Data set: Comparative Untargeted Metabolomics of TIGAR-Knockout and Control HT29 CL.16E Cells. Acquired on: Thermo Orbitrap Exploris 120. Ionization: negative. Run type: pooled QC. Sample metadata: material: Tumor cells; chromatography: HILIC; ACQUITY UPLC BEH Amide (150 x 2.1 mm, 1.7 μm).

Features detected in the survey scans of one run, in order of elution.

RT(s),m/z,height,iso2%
472,310.935,6.7e5,-
472,321.915,3.3e5,-
472,272.922,2.0e5,-
472,346.901,1.0e5,-
472,384.875,4.8e5,-
472,387.877,4.2e5,-
472,222.927,3.5e5,-
472,162.952,3.1e5,-
472,190.944,2.7e5,-
472,356.885,6.8e4,-
472,230.928,4.1e5,-
472,171.960,3.2e5,-
472,396.861,2.7e5,-
472,162.953,2.1e5,-
472,228.913,1.1e5,-
472,305.919,1.0e5,-
472,270.920,8.7e4,-
472,392.855,8.5e4,-
472,336.912,7.8e4,-
473,376.908,5.9e5,-
473,188.935,3.3e5,-
473,257.930,1.1e5,-
473,267.940,6.8e4,-
473,202.953,6.1e5,-
473,211.953,2.2e5,-
473,354.892,2.6e5,-
473,295.405,1.9e5,-
473,294.882,1.8e5,-
473,286.890,1.4e5,-
473,293.891,7.8e4,-
474,270.942,6.6e5,-
474,296.908,4.7e5,-
474,270.929,3.2e5,-
474,162.967,2.5e5,-
474,268.943,1.1e5,-
474,297.923,9.1e4,-
474,158.952,7.6e4,-
474,203.087,4.1e5,-
474,164.964,4.0e5,-
474,246.942,1.7e5,-
474,312.894,1.1e5,-
474,235.000,9.8e4,-
474,343.881,8.4e4,-
474,201.071,1.3e5,-
475,203.082,1.3e5,-
475,238.929,1.6e5,-
476,158.944,1.3e5,-
476,326.852,8.7e4,-
476,366.843,7.3e4,-
477,246.930,7.6e4,-
477,180.958,8.1e4,-
482,154.062,6.4e5,-
482,398.123,1.3e5,-
483,197.998,7.2e4,-
483,160.038,9.0e4,-
485,215.104,1.4e5,-
485,196.904,1.2e5,-
486,223.028,5.2e5,-
487,236.953,1.7e5,-
487,192.911,1.2e5,-
487,273.883,1.0e5,-
488,195.906,3.6e5,-
489,173.104,2.2e5,-
489,313.931,7.0e4,-
489,272.883,4.7e5,-
489,338.988,1.7e5,-
490,299.009,7.3e4,-
490,310.902,1.5e5,-
491,257.960,1.2e5,-
491,176.895,9.7e4,-
491,154.951,1.3e5,-
491,293.891,1.2e5,-
492,234.922,2.6e5,-
492,292.892,5.6e5,-
492,258.958,7.9e4,-
493,160.038,1.0e5,-
493,294.888,9.0e4,-
494,334.939,1.5e5,-
494,306.077,1.1e5,-
494,305.045,8.2e4,-
495,182.973,8.3e4,-
498,191.020,3.4e5,-
502,195.051,8.4e4,-
503,172.948,9.7e4,-
504,314.930,1.5e5,-
504,256.896,6.9e4,-
504,252.924,1.3e5,-
505,258.950,7.4e4,-
505,177.895,8.4e4,-
506,351.859,1.4e5,-
506,154.939,1.3e5,-
506,172.948,1.2e5,-
506,275.880,7.4e4,-
506,160.038,1.3e5,-
506,168.981,8.4e4,-
506,161.022,7.5e4,-
506,225.025,7.0e4,-
506,234.914,6.3e5,-
506,192.911,4.8e5,-
506,312.889,1.7e5,-
